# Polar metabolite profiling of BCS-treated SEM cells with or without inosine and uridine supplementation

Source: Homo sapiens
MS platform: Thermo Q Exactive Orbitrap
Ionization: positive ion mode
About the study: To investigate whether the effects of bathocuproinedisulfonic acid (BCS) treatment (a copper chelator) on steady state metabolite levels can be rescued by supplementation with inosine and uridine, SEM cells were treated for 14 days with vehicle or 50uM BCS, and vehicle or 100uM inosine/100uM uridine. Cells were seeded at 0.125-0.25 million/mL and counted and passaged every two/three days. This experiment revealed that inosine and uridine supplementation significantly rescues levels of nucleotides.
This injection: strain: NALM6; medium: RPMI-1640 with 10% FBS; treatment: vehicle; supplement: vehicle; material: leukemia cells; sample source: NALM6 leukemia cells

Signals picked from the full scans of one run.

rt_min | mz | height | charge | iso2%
2.63 | 144.066 | 8.9e5 | - | -
2.63 | 124.112 | 6.9e5 | - | -
2.63 | 445.035 | 4.4e5 | - | -
2.63 | 135.080 | 3.7e5 | - | -
2.63 | 767.575 | 3.4e5 | - | -
2.63 | 757.472 | 3.4e5 | - | -
2.63 | 771.569 | 3.3e5 | - | -
2.63 | 446.303 | 3.2e5 | - | -
2.63 | 172.097 | 3.0e5 | - | -
2.63 | 787.528 | 2.9e5 | - | -
2.63 | 882.605 | 2.6e5 | - | -
2.65 | 447.996 | 4.9e5 | - | -
2.65 | 871.997 | 4.1e5 | - | -
2.65 | 171.121 | 3.7e5 | - | -
2.65 | 543.006 | 3.6e5 | - | -
2.65 | 800.614 | 3.1e5 | - | -
2.65 | 190.050 | 3.1e5 | - | -
2.65 | 749.976 | 2.9e5 | - | -
2.67 | 81.394 | 7.4e5 | - | -
2.67 | 87.399 | 7.2e5 | - | -
2.67 | 84.620 | 7.0e5 | - | -
2.67 | 609.400 | 5.1e5 | - | -
2.67 | 299.161 | 3.4e5 | - | -
2.67 | 713.948 | 3.4e5 | - | -
2.67 | 282.279 | 3.1e5 | - | -
2.67 | 512.845 | 3.1e5 | - | -
2.67 | 675.675 | 2.8e5 | - | -
2.67 | 131.086 | 2.6e5 | - | -
2.67 | 675.542 | 2.4e5 | - | -
2.67 | 192.138 | 2.4e5 | - | -
2.67 | 667.442 | 2.4e5 | - | -
2.69 | 181.026 | 8.8e5 | - | -
2.69 | 410.374 | 3.2e5 | - | -
2.69 | 778.571 | 3.0e5 | - | -
2.69 | 426.306 | 2.7e5 | - | -
2.69 | 749.620 | 2.6e5 | - | -
2.69 | 198.053 | 2.1e5 | - | -
2.71 | 89.060 | 6.0e5 | - | -
2.71 | 571.687 | 5.5e5 | - | -
2.71 | 270.154 | 4.3e5 | - | -
2.71 | 498.979 | 3.7e5 | - | -
2.71 | 342.191 | 3.4e5 | - | -
2.71 | 300.289 | 3.2e5 | - | -
2.71 | 150.128 | 3.1e5 | - | -
2.71 | 722.509 | 3.0e5 | - | -
2.71 | 119.086 | 3.0e5 | - | -
2.71 | 731.605 | 2.9e5 | - | -
2.71 | 548.504 | 2.4e5 | - | -
2.71 | 152.071 | 2.1e5 | - | -
2.71 | 191.143 | 2.0e5 | - | -
2.73 | 138.091 | 7.7e5 | - | -
2.73 | 528.330 | 3.5e5 | - | -
2.73 | 401.262 | 3.3e5 | - | -
2.73 | 104.071 | 3.3e5 | - | -
2.73 | 733.982 | 3.2e5 | - | -
2.73 | 541.334 | 2.7e5 | - | -
2.73 | 272.222 | 2.4e5 | - | -
2.74 | 130.086 | 8.3e5 | - | -
2.74 | 783.475 | 3.2e5 | - | -
2.74 | 689.557 | 2.4e5 | - | -
2.76 | 136.062 | 7.3e5 | - | -
2.76 | 346.706 | 3.3e5 | - | -
2.76 | 487.801 | 3.0e5 | - | -
2.76 | 423.275 | 3.0e5 | - | -
2.76 | 267.159 | 3.0e5 | - | -
2.76 | 784.489 | 2.9e5 | - | -
2.76 | 496.806 | 2.8e5 | - | -
2.76 | 229.154 | 2.6e5 | - | -
2.76 | 742.982 | 2.4e5 | - | -
2.76 | 102.128 | 2.1e5 | - | -
2.78 | 461.358 | 6.3e5 | - | -
2.78 | 81.394 | 5.9e5 | - | -
2.78 | 188.055 | 5.5e5 | - | -
2.78 | 513.654 | 3.0e5 | - | -
2.78 | 586.362 | 2.9e5 | - | -
2.78 | 178.159 | 2.3e5 | - | -
2.80 | 276.195 | 6.2e5 | - | -
2.80 | 474.292 | 3.6e5 | - | -
2.80 | 208.154 | 3.5e5 | - | -
2.80 | 250.064 | 2.8e5 | - | -
2.80 | 256.227 | 2.7e5 | - | -
2.80 | 184.170 | 2.7e5 | - | -
2.80 | 102.091 | 2.6e5 | - | -
2.80 | 165.091 | 2.3e5 | - | -
2.80 | 147.092 | 2.2e5 | - | -
2.80 | 357.087 | 2.2e5 | - | -
2.82 | 355.063 | 6.6e5 | - | -
2.82 | 336.109 | 4.9e5 | - | -
2.82 | 609.386 | 3.5e5 | - | -
2.82 | 227.164 | 3.1e5 | - | -
2.82 | 632.413 | 2.4e5 | - | -
2.82 | 286.249 | 2.3e5 | - | -
2.82 | 255.185 | 1.9e5 | - | -
2.84 | 103.087 | 7.4e5 | - | -
2.84 | 126.055 | 2.9e5 | - | -
2.84 | 370.279 | 2.6e5 | - | -
2.86 | 256.093 | 3.1e5 | - | -
2.86 | 91.054 | 2.5e5 | - | -
2.88 | 87.399 | 6.4e5 | - | -
2.88 | 174.113 | 3.0e5 | - | -
2.88 | 236.049 | 2.4e5 | - | -
2.88 | 731.605 | 2.2e5 | - | -
2.90 | 155.081 | 6.5e5 | - | -
2.90 | 81.394 | 6.3e5 | - | -
2.90 | 270.103 | 4.5e5 | - | -
2.90 | 571.687 | 2.7e5 | - | -
2.90 | 488.357 | 2.5e5 | - | -
2.90 | 654.429 | 2.3e5 | - | -
2.90 | 411.222 | 1.9e5 | - | -
2.90 | 87.735 | 1.8e5 | - | -
2.92 | 84.620 | 6.1e5 | - | -
2.92 | 203.175 | 5.6e5 | - | -
2.92 | 213.168 | 3.5e5 | - | -
2.92 | 742.536 | 2.5e5 | - | -
2.92 | 730.572 | 2.0e5 | - | -
2.94 | 156.102 | 5.2e5 | - | -
2.94 | 89.071 | 2.7e5 | - | -
2.94 | 720.550 | 2.5e5 | - | -
2.96 | 171.113 | 7.5e5 | - | -
2.96 | 209.102 | 6.6e5 | - | -
2.96 | 285.094 | 4.7e5 | - | -
2.96 | 446.004 | 3.9e5 | - | -
2.96 | 124.039 | 3.5e5 | - | -
2.96 | 751.544 | 3.0e5 | - | -
2.96 | 219.057 | 2.6e5 | - | -
2.96 | 139.075 | 2.4e5 | - | -
2.96 | 708.543 | 2.0e5 | - | -
2.96 | 787.664 | 1.8e5 | - | -
2.97 | 878.876 | 8.6e5 | 1 | 33
2.97 | 294.054 | 5.8e5 | - | -
2.97 | 243.099 | 3.0e5 | - | -
2.97 | 167.093 | 2.7e5 | - | -
2.97 | 717.938 | 1.6e5 | - | -
2.99 | 482.905 | 3.8e5 | - | -
2.99 | 232.118 | 3.3e5 | - | -
2.99 | 721.505 | 2.4e5 | - | -
2.99 | 422.338 | 1.8e5 | - | -
3.01 | 502.041 | 7.0e5 | - | -
3.01 | 136.022 | 3.5e5 | - | -
3.03 | 846.904 | 7.2e5 | 1 | -
3.03 | 102.055 | 4.6e5 | - | -
3.03 | 445.936 | 4.0e5 | - | -
3.03 | 783.475 | 2.5e5 | - | -
3.03 | 912.536 | 2.3e5 | - | -
3.03 | 425.287 | 2.1e5 | - | -
3.03 | 148.097 | 1.7e5 | - | -
3.05 | 449.968 | 7.8e5 | - | -
3.05 | 217.071 | 2.5e5 | - | -
3.05 | 559.367 | 2.2e5 | - | -
3.07 | 261.131 | 3.3e5 | - | -
3.07 | 487.005 | 2.6e5 | - | -
3.09 | 83.060 | 9.7e5 | - | -
3.09 | 428.951 | 4.2e5 | - | -
3.09 | 755.492 | 2.7e5 | - | -
3.09 | 676.441 | 2.7e5 | - | -
3.09 | 236.049 | 2.4e5 | - | -
3.09 | 394.353 | 2.2e5 | - | -
3.09 | 313.102 | 1.9e5 | - | -
3.09 | 130.050 | 1.7e5 | - | -
3.11 | 649.464 | 9.9e5 | - | -
3.11 | 446.228 | 3.3e5 | - | -
3.11 | 874.058 | 2.5e5 | - | -
3.11 | 794.565 | 2.5e5 | - | -
3.11 | 711.467 | 2.4e5 | - | -
3.11 | 821.532 | 2.3e5 | - | -
3.11 | 240.087 | 2.1e5 | - | -
3.11 | 895.569 | 1.9e5 | - | -
3.11 | 788.539 | 1.9e5 | - | -
3.11 | 605.550 | 1.6e5 | - | -
3.13 | 445.946 | 1.0e6 | - | -
3.13 | 111.493 | 2.5e5 | - | -
3.13 | 631.914 | 2.3e5 | - | -
3.13 | 638.570 | 1.7e5 | - | -
3.15 | 184.097 | 2.6e5 | - | -
3.15 | 309.126 | 2.0e5 | - | -
3.15 | 490.330 | 2.0e5 | - | -
3.15 | 732.581 | 1.8e5 | - | -
3.15 | 905.593 | 1.7e5 | - | -
3.17 | 411.944 | 3.4e5 | - | -
3.17 | 627.534 | 3.0e5 | - | -
3.17 | 713.447 | 2.6e5 | 2 | -
3.17 | 711.969 | 2.6e5 | - | -
3.17 | 757.472 | 2.5e5 | - | -
3.17 | 149.071 | 2.3e5 | - | -
3.17 | 771.489 | 1.9e5 | - | -
3.17 | 822.035 | 1.7e5 | - | -
3.19 | 838.007 | 2.8e5 | - | -
3.19 | 213.087 | 2.3e5 | - | -
3.19 | 735.460 | 2.1e5 | - | -
3.19 | 588.383 | 1.9e5 | 3 | -
3.19 | 896.071 | 1.9e5 | - | -
3.19 | 121.076 | 1.7e5 | - | -
3.19 | 720.550 | 1.6e5 | - | -
3.20 | 841.948 | 8.4e5 | 1 | 32
3.20 | 202.180 | 3.8e5 | - | -
3.20 | 620.436 | 3.0e5 | - | -
3.20 | 852.545 | 2.4e5 | - | -
3.20 | 377.262 | 2.2e5 | - | -
3.20 | 183.102 | 1.8e5 | - | -
3.20 | 962.622 | 1.7e5 | - | -
3.22 | 573.707 | 2.8e5 | 3 | -
3.22 | 527.662 | 2.8e5 | - | -
3.22 | 755.995 | 2.6e5 | - | -
3.22 | 512.343 | 2.0e5 | - | -
3.22 | 733.982 | 2.0e5 | - | -
3.22 | 689.558 | 1.9e5 | - | -
3.22 | 146.117 | 1.7e5 | - | -
3.22 | 277.200 | 1.7e5 | - | -
3.22 | 72.050 | 1.6e5 | - | -
3.24 | 87.399 | 3.8e5 | - | -
3.24 | 412.936 | 2.7e5 | - | -
3.24 | 816.643 | 1.7e5 | - | -
3.26 | 202.107 | 5.3e5 | - | -
3.26 | 71.939 | 3.7e5 | - | -
3.26 | 308.070 | 3.3e5 | - | -
3.26 | 827.001 | 2.3e5 | - | -
3.26 | 869.512 | 1.7e5 | - | -
3.26 | 299.161 | 1.4e5 | - | -
3.28 | 445.728 | 3.4e5 | 2 | -
3.28 | 825.487 | 2.3e5 | - | -
3.28 | 557.345 | 1.8e5 | - | -
3.28 | 730.573 | 1.6e5 | - | -
3.30 | 198.087 | 3.7e5 | - | -
3.30 | 482.404 | 2.3e5 | - | -
3.30 | 518.819 | 1.9e5 | - | -
3.32 | 483.634 | 2.0e5 | - | -
3.32 | 370.279 | 1.7e5 | - | -
3.32 | 492.985 | 1.2e5 | - | -
3.34 | 513.319 | 2.3e5 | - | -
3.34 | 116.070 | 2.2e5 | - | -
3.34 | 443.774 | 2.0e5 | - | -
3.34 | 138.091 | 1.5e5 | - | -
3.36 | 343.113 | 6.1e5 | - | -
3.36 | 152.071 | 5.5e5 | - | -
3.36 | 245.095 | 3.9e5 | - | -
3.36 | 844.435 | 3.6e5 | - | -
3.36 | 355.220 | 2.9e5 | - | -
3.36 | 150.055 | 2.8e5 | - | -
3.36 | 804.988 | 2.4e5 | - | -
3.36 | 912.536 | 2.1e5 | - | -
3.36 | 609.387 | 2.1e5 | - | -
3.36 | 651.900 | 1.8e5 | - | -
3.36 | 283.078 | 1.6e5 | - | -
3.36 | 175.148 | 1.6e5 | - | -
3.36 | 537.192 | 1.3e5 | - | -
3.38 | 414.029 | 3.3e5 | - | -
3.38 | 565.362 | 2.6e5 | - | -
3.38 | 869.942 | 1.7e5 | - | -
3.38 | 815.696 | 1.6e5 | - | -
3.38 | 353.324 | 1.6e5 | - | -
3.38 | 371.315 | 1.2e5 | - | -
3.38 | 420.319 | 1.2e5 | - | -
3.40 | 473.278 | 1.5e5 | - | -
3.40 | 237.169 | 1.3e5 | - | -
3.40 | 629.886 | 1.3e5 | - | -
3.42 | 332.331 | 2.6e5 | - | -
3.42 | 496.304 | 2.1e5 | - | -
3.42 | 200.165 | 1.7e5 | - | -
3.42 | 253.128 | 1.6e5 | - | -
3.42 | 247.088 | 1.6e5 | - | -
3.42 | 767.575 | 1.3e5 | - | -
3.43 | 113.071 | 6.5e5 | - | -
3.43 | 180.175 | 2.0e5 | - | -
3.43 | 433.284 | 1.4e5 | - | -
3.43 | 172.141 | 1.4e5 | - | -
3.43 | 742.536 | 1.4e5 | - | -
3.43 | 163.148 | 1.2e5 | - | -
3.43 | 147.092 | 1.1e5 | - | -
3.45 | 168.066 | 5.6e5 | - | -
3.45 | 491.983 | 5.4e5 | - | -
3.45 | 235.007 | 5.4e5 | - | -
3.45 | 380.168 | 3.5e5 | - | -
3.45 | 100.039 | 1.5e5 | - | -
3.45 | 234.011 | 1.5e5 | - | -
3.47 | 845.438 | 2.0e5 | - | -
3.49 | 131.034 | 5.9e5 | - | -
3.49 | 144.065 | 1.9e5 | - | -
3.49 | 336.023 | 1.8e5 | - | -
3.49 | 800.614 | 1.4e5 | - | -
3.49 | 343.295 | 1.1e5 | - | -
3.51 | 186.076 | 4.7e5 | - | -
3.51 | 650.467 | 2.0e5 | - | -
3.51 | 164.055 | 1.9e5 | - | -
3.51 | 195.076 | 1.6e5 | - | -
3.51 | 125.090 | 1.6e5 | - | -
3.51 | 227.103 | 1.1e5 | - | -
3.51 | 194.118 | 1.0e5 | - | -
3.53 | 156.065 | 3.5e5 | - | -
3.53 | 310.110 | 2.0e5 | - | -
3.53 | 250.064 | 1.5e5 | - | -
3.53 | 90.055 | 1.3e5 | - | -
3.53 | 213.168 | 1.3e5 | - | -
3.53 | 798.634 | 1.3e5 | - | -
3.53 | 751.544 | 1.2e5 | - | -
3.53 | 794.567 | 1.1e5 | - | -
3.55 | 127.087 | 7.9e5 | - | -
3.55 | 101.071 | 7.8e5 | - | -
3.55 | 255.043 | 7.6e5 | - | -
3.55 | 218.139 | 5.0e5 | - | -
3.55 | 337.031 | 4.0e5 | - | -
3.55 | 85.076 | 2.4e5 | - | -
3.55 | 168.011 | 2.0e5 | - | -
3.55 | 230.066 | 1.9e5 | - | -
3.55 | 384.222 | 1.5e5 | - | -
3.55 | 111.055 | 1.4e5 | - | -
3.55 | 258.170 | 1.2e5 | - | -
3.55 | 457.302 | 1.2e5 | - | -
3.57 | 129.104 | 7.5e5 | - | -
3.57 | 136.039 | 1.2e5 | - | -
3.57 | 299.161 | 1.2e5 | - | -
3.57 | 202.217 | 1.0e5 | - | -
3.59 | 241.154 | 5.2e5 | - | -
3.59 | 84.620 | 2.3e5 | - | -
3.59 | 271.092 | 2.0e5 | - | -
3.59 | 355.063 | 1.7e5 | - | -
3.59 | 152.034 | 1.1e5 | - | -
3.59 | 146.118 | 1.1e5 | - | -
3.61 | 446.004 | 3.5e5 | - | -
3.61 | 449.981 | 2.0e5 | - | -
3.63 | 215.139 | 1.9e5 | - | -
3.63 | 726.541 | 1.3e5 | - | -
3.63 | 87.735 | 8.8e4 | - | -
3.65 | 172.060 | 9.1e5 | - | -
3.65 | 414.029 | 4.7e5 | - | -
3.65 | 123.080 | 1.2e5 | - | -
3.65 | 629.385 | 1.1e5 | - | -
3.66 | 294.154 | 4.1e5 | - | -
3.66 | 481.048 | 3.8e5 | - | -
3.66 | 178.159 | 1.7e5 | - | -
3.66 | 776.555 | 1.4e5 | - | -
3.68 | 181.090 | 3.9e5 | - | -
3.68 | 229.154 | 2.5e5 | - | -
3.68 | 90.108 | 2.3e5 | - | -
3.68 | 216.159 | 1.3e5 | - | -
3.68 | 537.192 | 1.2e5 | - | -
3.68 | 739.451 | 1.2e5 | - | -
3.68 | 702.539 | 1.1e5 | - | -
3.68 | 126.055 | 9.8e4 | - | -
3.70 | 304.299 | 2.7e5 | - | -
3.70 | 422.337 | 1.6e5 | - | -
3.70 | 868.509 | 1.2e5 | - | -
3.72 | 162.076 | 4.0e5 | - | -
3.72 | 281.099 | 2.3e5 | - | -
3.72 | 222.122 | 1.5e5 | - | -
3.72 | 781.459 | 1.4e5 | - | -
3.72 | 370.279 | 1.4e5 | - | -
3.72 | 328.109 | 9.7e4 | - | -
3.72 | 540.833 | 8.8e4 | - | -
3.74 | 128.101 | 7.4e5 | - | -
3.74 | 150.112 | 6.8e5 | - | -
3.74 | 144.085 | 1.3e5 | - | -
3.74 | 258.170 | 1.3e5 | - | -
3.74 | 136.039 | 1.2e5 | - | -
3.76 | 239.175 | 2.1e5 | - | -
3.76 | 492.985 | 1.2e5 | - | -
3.76 | 72.050 | 1.2e5 | - | -
3.76 | 123.100 | 1.1e5 | - | -
3.76 | 665.464 | 1.0e5 | - | -
3.76 | 371.314 | 1.0e5 | - | -
3.78 | 137.059 | 2.1e5 | - | -
3.78 | 604.058 | 1.7e5 | - | -
3.78 | 830.033 | 1.5e5 | - | -
3.78 | 179.064 | 1.1e5 | - | -
3.78 | 128.071 | 1.0e5 | - | -
3.78 | 267.084 | 9.9e4 | - | -
3.80 | 175.116 | 1.2e5 | - | -
3.80 | 84.044 | 1.1e5 | - | -
3.80 | 594.030 | 9.3e4 | - | -
3.80 | 609.389 | 9.0e4 | - | -
3.82 | 176.105 | 1.5e5 | - | -
3.82 | 368.425 | 9.5e4 | - | -
3.82 | 404.308 | 9.3e4 | - | -
3.82 | 254.108 | 8.4e4 | - | -
3.84 | 83.060 | 6.6e5 | - | -
3.84 | 111.081 | 4.4e5 | - | -
3.84 | 158.118 | 3.0e5 | - | -
3.84 | 118.065 | 2.5e5 | - | -
3.84 | 84.620 | 1.6e5 | - | -
3.86 | 413.952 | 1.6e5 | - | -
3.86 | 199.116 | 1.4e5 | - | -
3.86 | 291.060 | 1.3e5 | - | -
3.86 | 562.058 | 1.2e5 | - | -
3.86 | 174.107 | 1.0e5 | - | -
3.86 | 188.128 | 1.0e5 | - | -
3.86 | 852.044 | 9.3e4 | - | -
3.86 | 368.264 | 8.5e4 | - | -
3.86 | 186.222 | 8.4e4 | - | -
3.86 | 533.388 | 8.2e4 | - | -
3.88 | 270.060 | 2.5e5 | - | -
3.88 | 572.085 | 1.9e5 | - | -
3.88 | 131.049 | 1.7e5 | - | -
3.88 | 81.394 | 1.3e5 | - | -
3.88 | 736.575 | 1.1e5 | - | -
3.88 | 173.133 | 7.0e4 | - | -
3.89 | 175.144 | 4.7e5 | - | -
3.89 | 158.090 | 2.6e5 | - | -
3.89 | 814.461 | 1.5e5 | - | -
3.91 | 126.101 | 9.6e5 | - | -
3.91 | 290.058 | 5.2e5 | - | -
3.91 | 90.217 | 9.6e4 | - | -
